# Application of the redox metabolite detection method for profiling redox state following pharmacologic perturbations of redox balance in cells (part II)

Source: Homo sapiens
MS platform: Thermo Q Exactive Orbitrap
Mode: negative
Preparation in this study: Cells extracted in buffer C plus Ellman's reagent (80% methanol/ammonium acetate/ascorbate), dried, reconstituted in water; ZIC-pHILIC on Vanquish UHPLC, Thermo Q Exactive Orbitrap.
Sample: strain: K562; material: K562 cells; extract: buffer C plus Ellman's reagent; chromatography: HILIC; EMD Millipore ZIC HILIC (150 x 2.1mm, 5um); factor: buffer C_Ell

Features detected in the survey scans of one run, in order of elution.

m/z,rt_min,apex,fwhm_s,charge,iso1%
219.067,13.55,1.2e5,22,-,-
153.113,13.55,6.3e4,17,-,-
110.025,13.59,1.1e5,24,-,-
223.088,13.59,8.3e4,22,-,-
121.030,13.63,1.1e6,50,-,-
94.981,13.63,9.9e5,28,-,-
229.959,13.63,2.5e5,24,-,-
166.023,13.63,2.2e5,70,-,-
146.046,13.63,8.9e4,35,-,-
112.988,13.63,7.8e4,13,-,-
337.042,13.63,7.0e4,11,-,-
386.009,13.63,6.3e4,15,-,-
418.041,13.63,6.0e4,11,-,-
342.045,13.66,1.0e6,12,1,12
240.052,13.66,5.8e5,11,1,11
143.108,13.66,4.8e5,13,-,-
440.022,13.66,2.9e5,12,-,-
133.014,13.66,2.4e5,70,-,-
364.027,13.66,2.2e5,13,1,14
216.052,13.66,2.2e5,13,-,-
159.528,13.66,1.9e5,17,2,17
462.004,13.66,1.7e5,14,1,20
663.117,13.66,1.1e5,9,1,26
358.010,13.66,7.3e4,12,1,20
174.041,13.66,6.4e4,109,-,-
127.004,13.70,1.7e5,44,-,-
264.952,13.70,1.2e5,73,-,-
483.986,13.70,8.1e4,13,-,-
122.033,13.70,7.9e4,157,-,-
128.035,13.74,9.3e5,11,-,-
73.030,13.77,2.4e5,15,-,-
138.020,13.81,1.6e5,76,-,-
156.943,13.81,1.5e5,63,-,-
222.915,13.81,9.1e4,11,-,-
315.046,13.88,1.5e5,10,-,-
301.051,13.88,1.1e5,9,-,-
341.192,13.90,7.0e4,9,-,-
91.022,13.92,8.5e5,24,-,-
143.108,13.92,5.2e5,22,-,-
293.063,13.92,4.8e5,15,1,6
235.079,13.92,2.3e5,11,1,10
391.041,13.92,7.9e4,11,-,-
295.034,13.92,7.7e4,11,-,-
279.069,13.92,7.6e4,10,-,-
231.948,13.92,6.8e4,16,-,-
337.028,13.92,6.2e4,9,-,-
489.158,13.94,1.2e5,11,-,-
128.035,13.95,9.1e5,11,-,-
156.078,13.95,3.8e5,9,-,-
89.024,13.95,3.7e5,32,-,-
112.988,13.95,1.0e5,20,-,-
127.999,13.99,9.8e4,43,-,-
663.272,13.99,6.6e4,14,1,18
384.193,14.03,8.7e4,37,-,-
445.194,14.05,3.8e5,30,1,16
271.081,14.06,4.2e5,40,-,-
173.095,14.06,3.1e5,11,-,-
559.276,14.06,2.3e5,23,-,-
145.014,14.06,1.9e5,61,-,-
385.163,14.06,1.6e5,34,-,-
739.408,14.06,1.3e5,26,-,-
815.403,14.06,8.7e4,28,-,-
294.135,14.06,8.0e4,41,-,-
205.160,14.06,7.8e4,343,-,-
174.017,14.06,7.0e4,81,-,-
131.077,14.06,6.1e4,9,-,-
143.072,14.06,6.0e4,341,-,-
94.981,14.10,9.8e5,9,-,-
619.308,14.10,7.0e5,25,1,24
237.125,14.10,4.2e5,133,-,-
173.096,14.10,3.6e5,9,-,-
173.111,14.10,2.8e5,19,-,-
251.094,14.10,1.8e5,37,-,-
755.374,14.10,1.1e5,28,-,-
188.020,14.10,1.1e5,41,-,-
967.535,14.10,9.6e4,22,1,53
161.009,14.10,7.6e4,308,-,-
989.514,14.10,7.3e4,26,-,-
584.325,14.10,6.7e4,20,1,23
98.025,14.10,6.4e4,227,-,-
294.180,14.10,5.9e4,67,-,-
128.035,14.13,9.1e5,9,-,-
174.102,14.13,8.8e5,22,1,8
717.426,14.13,3.5e5,22,1,33
370.203,14.13,3.4e5,30,-,-
169.099,14.13,2.9e5,37,-,-
73.030,14.13,2.8e5,273,-,-
183.113,14.13,2.6e5,24,-,-
87.009,14.13,2.4e5,129,-,-
77.274,14.13,8.0e4,19,-,-
383.194,14.13,7.4e4,18,-,-
95.980,14.13,6.1e4,341,-,-
74.025,14.13,5.9e4,83,-,-
147.030,14.17,4.8e5,54,-,-
235.122,14.17,2.7e5,70,-,-
115.004,14.17,2.0e5,129,-,-
869.558,14.17,1.8e5,17,1,41
71.014,14.17,1.1e5,295,-,-
171.103,14.17,1.0e5,350,-,-
719.402,14.17,1.0e5,19,-,-
88.004,14.17,1.0e5,247,-,-
132.080,14.17,9.5e4,19,-,-
173.079,14.17,6.9e4,15,-,-
190.036,14.17,6.6e4,32,-,-
173.044,14.17,6.0e4,24,-,-
239.140,14.19,1.0e5,89,-,-
132.086,14.21,6.6e5,24,1,14
173.097,14.21,4.0e5,13,-,-
154.062,14.21,3.1e5,43,-,-
543.312,14.21,2.9e5,25,1,22
523.333,14.21,1.9e5,19,1,10
891.539,14.21,1.6e5,22,1,52
173.115,14.21,1.5e5,24,-,-
697.449,14.21,1.4e5,18,-,-
557.306,14.21,9.9e4,22,-,-
195.051,14.21,9.9e4,50,-,-
235.171,14.21,8.9e4,211,-,-
733.391,14.21,7.3e4,22,-,-
158.127,14.21,6.6e4,345,-,-
531.336,14.21,6.4e4,18,-,-
173.128,14.21,6.2e4,13,-,-
94.981,14.24,1.0e6,9,-,-
293.176,14.24,3.2e5,142,-,-
99.009,14.28,1.9e5,277,-,-
433.175,14.28,1.3e5,27,-,-
151.040,14.28,8.1e4,341,-,-
581.259,14.28,7.3e4,17,-,-
913.519,14.28,6.6e4,22,-,-
565.294,14.31,3.1e5,29,1,31
229.062,14.31,2.5e5,46,-,-
641.291,14.31,1.6e5,31,-,-
369.188,14.31,9.4e4,33,-,-
163.025,14.31,6.6e4,83,-,-
761.390,14.31,6.1e4,30,-,-
195.087,14.35,1.1e6,48,1,7
129.019,14.35,5.5e5,30,-,-
143.108,14.35,5.3e5,15,-,-
115.077,14.35,3.1e5,107,-,-
178.060,14.35,3.0e5,48,-,-
467.176,14.35,1.7e5,22,-,-
170.997,14.35,1.1e5,177,-,-
213.085,14.35,9.0e4,48,-,-
112.988,14.35,8.8e4,26,-,-
238.128,14.35,6.9e4,37,-,-
177.029,14.35,6.1e4,54,-,-
83.014,14.35,6.0e4,111,-,-
391.181,14.37,2.2e5,23,1,17
407.145,14.39,7.6e4,20,1,16
587.275,14.39,5.9e4,13,-,-
171.066,14.39,5.8e4,214,-,-
235.079,14.46,2.5e5,24,1,10
489.158,14.46,1.3e5,21,-,-
295.034,14.46,1.1e5,23,1,10
279.069,14.46,8.6e4,15,-,-
128.035,14.50,8.1e5,11,-,-
121.030,14.50,7.0e5,22,-,-
172.958,14.50,9.6e4,107,-,-
337.028,14.51,6.2e4,28,-,-
301.051,14.53,1.3e5,28,-,-
331.011,14.53,6.3e4,20,-,-
315.046,14.55,1.4e5,28,-,-
96.970,14.57,7.9e5,26,-,-
90.971,14.60,3.0e5,22,-,-
94.981,14.71,9.1e5,50,-,-
90.971,14.71,2.8e5,11,-,-
187.120,14.71,1.5e5,22,-,-
213.982,14.75,5.0e5,33,1,7
143.108,14.75,4.8e5,15,-,-
194.906,14.75,7.3e4,53,-,-
128.035,14.79,7.6e5,11,-,-
78.959,14.79,1.5e5,9,-,-
112.988,14.79,8.8e4,37,-,-
216.929,14.86,1.1e5,125,-,-
116.929,14.86,9.5e4,59,-,-
101.061,14.90,1.4e5,236,-,-
121.030,14.93,7.4e5,42,-,-
112.937,14.97,9.2e4,15,-,-
260.892,15.01,6.3e4,113,-,-
100.986,15.04,2.8e5,173,-,-
94.993,15.04,2.7e5,105,-,-
143.108,15.08,4.8e5,31,-,-
118.952,15.08,1.1e5,171,-,-
258.892,15.13,7.4e4,145,-,-
91.022,15.19,8.0e5,70,-,-
78.959,15.19,1.3e5,11,-,-
152.927,15.19,1.0e5,186,-,-
138.020,15.22,1.3e5,44,-,-
94.981,15.26,8.9e5,31,-,-
192.920,15.26,1.2e5,204,-,-
295.886,15.26,7.2e4,9,-,-
94.993,15.37,2.5e5,9,-,-
121.030,15.44,7.2e5,11,-,-
89.025,15.44,3.0e5,39,-,-
224.916,15.44,1.6e5,236,-,-
163.062,15.44,8.3e4,345,-,-
280.874,15.44,7.3e4,165,-,-
213.982,15.48,7.3e5,33,-,-
78.959,15.52,1.3e5,22,-,-
94.993,15.55,3.1e5,11,-,-
143.108,15.63,4.7e5,11,-,-
